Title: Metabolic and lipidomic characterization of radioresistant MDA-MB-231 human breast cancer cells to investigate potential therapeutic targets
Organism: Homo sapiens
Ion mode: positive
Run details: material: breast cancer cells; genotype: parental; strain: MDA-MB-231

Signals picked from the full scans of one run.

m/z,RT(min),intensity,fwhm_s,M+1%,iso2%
822.8,1.51,2.3e4,5,-,-
686.0,1.51,1.7e4,2,-,-
762.7,1.51,2.7e4,1,-,-
735.4,1.51,2.1e4,3,-,-
687.7,1.51,1.7e4,1,-,-
814.6,1.52,2.3e4,2,-,-
896.7,1.52,2.1e4,4,-,-
797.3,1.52,1.9e4,5,-,-
1044.2,1.52,1.9e4,3,-,-
504.6,1.52,1.9e4,8,-,-
1088.4,1.52,1.9e4,6,-,-
984.7,1.52,1.7e4,6,-,-
718.5,1.52,3.2e4,6,-,-
810.5,1.52,2.4e4,3,79,-
1168.5,1.52,2.3e4,11,-,-
791.2,1.52,2.1e4,7,-,-
537.2,1.52,2.1e4,7,-,-
1084.9,1.52,1.8e4,2,-,-
607.7,1.52,1.7e4,1,-,-
772.8,1.52,2.6e4,11,65,-
608.6,1.52,2.4e4,6,-,-
744.5,1.52,2.1e4,4,52,-
565.1,1.52,1.7e4,1,-,-
692.6,1.52,1.7e4,1,-,-
824.1,1.52,1.7e4,4,-,-
1010.0,1.52,3.6e4,2,-,-
508.6,1.52,2.7e4,6,-,-
808.8,1.52,2.1e4,1,-,-
794.5,1.52,1.9e4,6,-,-
895.0,1.52,1.9e4,1,-,-
1026.1,1.52,1.8e4,4,-,-
676.1,1.52,1.7e4,4,-,-
804.8,1.52,2.2e4,1,58,-
575.7,1.52,1.9e4,8,-,-
752.5,1.52,1.9e4,1,-,-
1086.5,1.52,1.6e4,7,-,-
595.0,1.53,3.5e4,7,-,-
820.6,1.53,3.2e4,4,43,-
832.9,1.53,2.5e4,8,-,-
732.0,1.53,2.2e4,4,-,-
